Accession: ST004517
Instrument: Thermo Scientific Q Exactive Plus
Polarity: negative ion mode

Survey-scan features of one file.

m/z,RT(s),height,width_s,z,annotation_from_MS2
553.320,700,3.3e6,4,1,
513.343,700,1.2e6,4,1,
667.224,700,1.2e6,4,1,
459.239,701,5.4e7,4,1,
522.234,702,4.6e6,4,1,
919.538,702,1.8e6,2,1,
253.145,702,1.7e6,3,1,C14H21O4-
544.255,702,1.4e6,4,1,
527.226,702,1.1e6,4,1,
393.265,702,1.2e6,3,1,C23H37O5-
299.186,704,1.1e6,3,1,C16H27O5-
463.307,705,1.4e6,3,1,C27H43O6-
513.289,705,1.3e6,4,1,C27H45O7S-
116.928,706,1.2e6,3,-,
495.332,706,1.1e6,3,1,
405.264,707,1.3e8,3,1,
451.270,707,1.1e8,4,1,C25H39O7-
811.559,707,3.6e7,3,1,
531.299,707,2.6e6,3,1,
490.281,707,2.6e6,3,1,
468.260,707,2.3e6,3,1,
473.252,707,1.9e6,5,1,C25H38NaO7-
833.542,707,1.6e6,3,1,
441.241,707,1.3e6,3,1,C24H38ClO5-
427.216,708,1.2e6,3,1,
359.190,709,3.5e6,4,1,
403.249,709,3.3e6,3,1,C24H35O5-
449.254,711,2.5e6,4,1,C25H37O7-
313.108,712,2.4e6,3,1,C18H17O5-
495.333,712,1.8e6,4,1,
395.190,712,1.2e6,3,1,
408.297,714,1.4e6,2,1,
513.289,714,1.2e6,4,1,
466.235,717,2.9e6,4,1,C26H32N3O5-
112.986,718,1.9e6,60,-,
453.286,720,2.4e7,3,1,
407.280,720,1.6e6,3,1,
146.966,720,1.4e6,25,-,
321.207,720,1.3e6,3,1,C19H29O4-
286.239,725,1.6e6,3,1,
343.104,725,1.4e6,3,1,C15H19O9-
483.333,726,1.0e7,3,1,
487.234,727,1.9e6,3,1,
551.305,728,1.6e6,3,1,
427.179,728,1.6e6,3,1,C21H31O7S-
515.305,730,4.4e6,3,1,
465.322,731,2.4e6,3,1,
437.291,731,4.7e6,2,1,C25H41O6-
116.928,731,1.1e6,25,-,
497.294,732,1.1e6,7,1,
497.348,733,2.2e6,2,1,
813.575,733,6.0e6,3,1,
451.270,733,4.1e6,3,1,
405.264,733,3.6e6,3,1,
379.076,733,1.3e6,3,1,
231.932,733,1.2e6,4,-,
453.285,734,1.9e8,3,1,C25H41O7-
407.280,734,1.3e8,3,1,
815.590,734,1.0e8,3,1,
470.275,734,6.3e6,4,1,
90.621,734,4.9e6,3,-,
492.296,734,4.3e6,4,1,
837.597,734,4.3e6,4,1,
443.257,734,2.5e6,4,1,
90.619,734,1.7e6,3,-,
475.267,735,2.1e6,6,1,C25H40NaO7-
371.077,737,2.2e6,3,1,
499.310,737,1.3e6,4,1,
257.176,738,1.4e6,2,1,
146.966,738,1.3e6,7,-,
799.595,739,2.5e6,3,1,
437.290,739,1.1e8,3,1,
391.285,739,1.3e7,3,1,
783.600,739,1.2e7,3,1,
497.348,739,3.9e6,3,1,
116.928,739,1.9e6,12,-,
459.273,739,1.9e6,3,1,
476.301,739,1.2e6,3,1,
549.104,741,1.1e7,3,1,
593.334,741,1.1e7,5,1,
537.325,741,1.0e6,5,1,
515.305,742,7.8e6,4,1,
595.350,743,7.0e7,3,1,
658.345,743,2.5e6,3,1,
1191.730,743,2.1e6,3,1,
617.332,743,1.8e6,4,1,
680.366,743,1.7e6,3,1,
593.130,743,1.4e7,3,1,
293.176,743,1.8e6,3,1,
267.124,745,3.3e6,2,1,C14H19O5-
533.348,745,1.0e6,3,1,C31H49O7-
523.310,746,4.6e6,5,1,
683.162,746,4.1e6,3,1,
112.986,748,2.2e6,28,-,
279.109,748,1.1e6,3,-,
459.203,749,1.8e6,2,1,
215.165,749,1.4e6,3,1,C12H23O3-
435.275,752,8.2e6,3,1,C25H39O6-
389.270,752,2.1e6,3,1,
465.322,754,1.5e6,2,1,
437.291,756,1.0e7,3,1,
537.325,756,5.4e6,4,1,
391.285,756,1.2e6,3,1,
779.569,757,3.3e6,2,1,
435.275,757,3.5e7,3,1,
389.269,757,4.6e6,3,1,
345.211,757,2.9e6,3,1,
146.966,757,1.6e6,5,-,
479.338,757,1.3e6,3,1,
457.257,757,1.1e6,3,1,
239.129,760,2.8e6,3,1,C13H19O4-
383.077,761,1.2e6,3,-,C20H15O8-
459.202,764,1.0e7,3,1,
112.986,764,2.8e6,25,-,
345.211,764,2.2e6,3,1,
319.191,764,1.6e6,3,1,C19H27O4-
507.101,764,1.1e6,5,1,
313.239,764,1.1e7,3,1,
101.981,764,1.7e6,7,-,
116.929,764,1.7e6,26,-,
398.255,764,1.1e6,3,1,C21H36NO6-
194.082,765,3.1e6,3,1,
549.289,765,1.1e6,4,1,
741.146,768,1.6e6,3,1,
489.130,770,1.6e6,3,1,
785.195,770,1.4e6,3,1,
345.210,771,1.8e6,4,1,C18H33O4S-
116.928,775,1.4e6,8,-,
345.210,777,1.8e6,2,1,
553.143,777,1.3e6,2,1,
315.254,778,1.3e6,5,1,
333.207,778,1.2e6,3,1,
653.151,779,1.8e6,3,1,
437.290,780,8.3e7,4,1,C25H41O6-
783.600,780,1.9e7,2,1,
391.285,780,9.6e6,3,1,
537.325,780,6.0e6,4,1,
805.583,780,3.0e6,2,1,
459.272,780,2.8e6,4,1,C25H40NaO6-
476.301,780,2.7e6,3,1,
535.310,780,2.2e6,4,1,
116.928,780,1.9e6,8,-,
497.294,781,2.3e6,4,1,
481.353,781,6.1e6,4,1,
617.155,782,1.1e6,3,1,
315.254,785,9.3e6,3,1,
555.299,785,2.0e6,4,1,C29H47O8S-
553.143,785,1.1e6,4,1,
435.275,786,7.1e6,3,1,C25H39O6-
533.121,788,3.8e6,3,1,
415.281,789,1.6e6,3,1,
535.310,790,2.2e6,6,1,
265.148,792,4.1e6,5,1,
597.132,792,2.9e6,3,1,
116.928,792,1.4e6,4,-,
481.353,792,3.7e6,3,1,
309.153,793,1.3e6,3,1,
347.223,793,1.2e6,3,1,
499.310,793,1.1e6,4,1,C27H47O6S-
449.327,793,1.1e6,4,1,
783.658,794,2.5e6,3,1,
661.145,795,1.7e6,3,1,
510.289,798,1.4e6,4,1,
452.278,798,1.1e6,3,1,LPE 16:0; C21H44NO7P [M-H]-
271.228,799,7.0e6,2,1,C16H31O3-
116.929,799,1.5e6,9,-,
533.120,799,1.2e6,4,1,
597.133,800,3.6e6,5,1,
295.228,801,3.9e6,2,1,C18H31O3-
661.145,803,3.2e6,5,1,
700.156,803,1.1e6,5,1,
429.297,805,1.4e6,3,1,C22H41N2O6-
725.157,808,1.7e6,5,1,
124.002,808,1.3e6,7,-,
764.191,808,1.2e6,4,1,
233.155,808,4.2e6,3,1,
789.193,810,1.1e6,4,1,
297.243,815,5.6e6,4,1,
116.928,816,1.4e6,6,-,
725.158,817,1.2e6,3,1,
507.315,818,1.7e6,9,1,
112.986,827,4.0e6,156,-,
116.928,828,1.8e6,13,-,
311.202,830,1.1e6,3,1,C21H27O2-
347.171,832,1.2e7,3,1,
250.145,832,2.4e6,3,1,
386.182,832,1.7e6,3,1,
475.343,834,1.8e6,3,1,C29H47O5-
116.928,835,1.7e6,4,-,
299.259,836,2.3e8,3,1,
599.525,836,1.1e7,3,1,C36H71O6-
367.246,836,5.1e6,5,1,
621.507,836,3.4e6,3,1,C36H70NaO6-
335.236,836,3.1e6,3,1,
100.933,836,2.2e6,5,-,
345.264,836,2.0e6,3,1,
84.009,836,1.7e6,5,-,
483.242,837,1.6e6,5,1,
389.270,839,1.3e6,2,1,C24H37O4-
311.169,840,1.7e6,14,-,
84.009,844,1.3e6,7,-,
297.243,845,1.3e7,3,1,
116.928,846,1.5e6,8,-,
84.009,846,1.2e6,5,-,
271.228,851,1.4e6,3,1,C16H31O3-
305.176,853,5.6e6,3,1,C18H25O4-
116.928,855,1.5e6,14,-,
403.285,856,1.3e6,2,1,
84.009,856,1.3e6,6,-,
115.921,860,1.6e6,22,1,
481.299,860,1.7e6,9,1,
84.009,861,1.4e6,6,-,
84.009,866,2.0e6,3,-,
271.228,866,2.5e7,3,1,C16H31O3-
356.244,866,1.5e6,3,1,C19H34NO5-
339.215,866,1.4e6,3,1,
84.009,870,3.3e6,3,1,
115.921,870,3.0e6,8,-,
116.928,870,1.8e6,15,-,
327.233,871,2.3e6,3,1,
144.923,871,1.8e6,3,-,
84.009,872,2.5e6,3,1,
106.041,875,1.0e6,3,-,
339.233,876,1.8e7,3,1,
481.299,876,1.9e7,8,1,
144.923,878,1.2e6,7,-,
84.009,879,2.2e6,4,-,
106.041,882,1.0e6,2,-,
84.009,885,1.9e6,5,-,
144.923,885,1.2e6,6,-,
115.921,885,2.7e6,3,-,
84.009,886,2.6e6,2,1,
100.934,887,3.8e6,11,-,
115.921,887,3.8e6,2,1,
144.923,888,2.5e6,4,1,
116.928,888,2.3e6,2,-,
285.244,888,1.1e6,3,1,C17H33O3-
293.179,888,4.2e6,3,1,
84.009,889,2.0e6,4,-,
115.921,892,3.5e6,11,-,
144.923,892,1.8e6,5,-,
106.041,893,1.1e6,2,-,
84.009,894,1.6e6,5,-,
84.009,896,1.6e6,5,-,
144.923,899,1.1e6,5,-,
84.009,901,1.6e6,5,-,
84.009,908,1.6e6,2,-,
84.009,912,1.7e6,3,-,
100.934,913,2.8e6,10,-,
394.332,914,1.4e6,3,1,C24H44NO3-
115.921,916,4.2e6,7,1,
100.934,916,2.7e6,6,-,
144.923,916,2.1e6,6,-,
106.041,916,1.3e6,3,1,
84.009,917,1.7e6,7,-,
106.041,918,1.0e6,1,-,
84.009,918,1.6e6,2,-,
281.249,921,1.1e6,2,1,
115.921,922,3.3e6,3,-,
459.348,922,2.3e6,3,1,
115.921,925,3.2e6,2,-,
100.934,925,2.3e6,6,-,
115.921,926,3.4e6,2,-,
84.009,926,2.3e6,5,1,
144.923,927,1.8e6,8,1,
84.009,928,2.2e6,6,1,
100.934,928,2.1e6,4,-,
84.009,932,1.5e6,2,1,
112.986,932,2.3e6,6,-,
115.921,932,1.4e6,6,-,
115.921,939,1.6e6,4,-,
112.986,940,1.8e6,9,-,
84.009,944,1.5e6,3,1,
84.009,946,1.5e6,4,-,
84.009,946,1.5e6,4,-,
84.009,951,2.0e6,3,1,
169.026,952,1.1e6,3,1,
84.009,953,3.3e6,6,1,
115.921,953,1.9e6,11,1,
100.934,953,1.2e6,14,-,
84.009,953,3.4e6,7,1,
84.009,959,2.0e6,6,-,
84.009,965,1.5e6,5,-,
115.921,965,3.1e6,7,1,
100.934,965,2.0e6,7,-,
144.923,965,1.6e6,3,1,
106.041,972,2.3e6,2,1,
84.009,974,1.6e6,11,-,
84.009,978,1.5e6,3,-,
84.009,980,1.6e6,6,-,
115.921,980,1.2e6,9,-,
106.041,982,1.4e6,3,1,
84.009,985,1.4e6,4,-,
106.041,985,1.7e6,2,1,
106.041,988,1.5e6,2,-,
84.009,988,1.2e6,2,-,
84.009,989,1.4e6,2,-,
106.041,991,1.2e6,2,-,
115.921,993,1.4e6,11,-,
115.921,995,1.3e6,4,-,
84.009,998,1.6e6,6,-,
106.041,998,1.3e6,2,1,
84.009,1003,1.4e6,4,-,
115.921,1003,1.4e6,8,-,
84.009,1007,1.4e6,5,-,
115.921,1008,1.5e6,4,-,
84.009,1010,1.3e6,2,-,
106.041,1011,1.3e6,4,-,
106.041,1014,1.1e6,3,1,
84.009,1016,1.6e6,2,-,
84.009,1017,1.9e6,5,1,
115.921,1017,1.8e6,12,-,
106.041,1021,1.7e6,3,-,
84.009,1023,1.2e6,2,-,
84.009,1024,1.2e6,2,-,
84.009,1026,1.2e6,3,-,
106.041,1028,1.5e6,1,1,
84.009,1028,1.2e6,2,-,
100.934,1029,1.2e6,11,-,
144.924,1032,1.1e6,18,-,
84.009,1032,1.2e6,2,-,
115.921,1033,2.2e6,8,-,
100.934,1033,1.3e6,5,-,
84.009,1033,1.3e6,4,-,
112.986,1036,2.7e6,38,-,
115.921,1037,2.1e6,3,-,
106.041,1037,1.4e6,2,1,
100.934,1039,1.4e6,2,-,
144.923,1040,1.2e6,12,-,
115.921,1040,2.3e6,12,1,
100.934,1041,1.4e6,4,-,
84.009,1041,1.1e6,4,-,
84.009,1044,1.0e6,5,-,
124.002,1048,1.8e6,18,1,
115.921,1052,2.1e6,3,-,
144.924,1052,1.1e6,3,-,
115.921,1058,2.6e6,10,-,
144.923,1058,1.4e6,7,-,
106.041,1058,2.3e6,1,1,
100.934,1058,1.6e6,16,-,
144.923,1063,1.3e6,2,-,
115.921,1068,2.7e6,11,-,
144.923,1068,1.4e6,2,-,
106.041,1069,1.1e6,4,-,
144.923,1072,1.4e6,3,-,
84.009,1073,1.0e6,3,1,
144.923,1075,1.5e6,3,-,
100.934,1078,2.7e6,6,-,
144.923,1079,3.0e6,5,-,
84.991,1080,1.1e6,4,1,
100.934,1081,2.6e7,4,-,
115.921,1081,1.5e7,4,1,
144.923,1081,1.3e7,3,1,
101.934,1081,2.8e6,4,1,
183.934,1081,2.1e6,3,1,
99.926,1081,2.0e6,4,1,
116.921,1081,1.7e6,4,1,
145.924,1081,1.3e6,4,1,
98.939,1081,1.2e6,2,-,
134.895,1082,5.4e6,3,-,
146.966,1082,2.8e6,3,-,
136.892,1082,1.6e6,3,-,
129.976,1082,1.5e6,5,-,
197.963,1082,1.1e6,3,-,
112.986,1083,7.0e7,5,1,
465.304,1083,5.8e6,4,1,
94.981,1083,1.5e6,3,-,
265.148,1083,1.3e6,3,1,
481.300,1083,1.2e6,8,1,
339.200,1083,1.2e6,3,1,
325.184,1083,1.1e6,4,1,
248.960,1084,7.9e6,2,1,
316.948,1084,7.1e6,2,1,
102.957,1084,4.7e6,3,-,
384.935,1084,3.9e6,2,1,
306.919,1084,3.0e6,5,-,
452.923,1084,2.7e6,2,-,
238.932,1084,2.3e6,3,-,
374.906,1084,1.8e6,3,-,
104.954,1084,1.8e6,3,-,
180.973,1084,4.5e6,2,1,
132.868,1084,2.8e6,4,-,
231.932,1084,2.8e6,13,-,
134.865,1084,2.7e6,4,-,
520.910,1084,1.8e6,3,-,
588.898,1084,1.3e6,3,-,
810.574,1084,1.2e6,3,1,
299.919,1084,1.0e6,3,1,
192.929,1085,1.2e6,5,1,
164.836,1087,1.4e6,4,-,
160.842,1088,5.8e6,3,1,
205.840,1088,2.2e6,3,-,
207.837,1088,2.1e6,3,-,
116.929,1094,3.4e6,16,-,
190.929,1094,1.3e6,22,-,
89.024,1186,1.1e6,5,-,
89.024,1195,1.0e6,3,-,
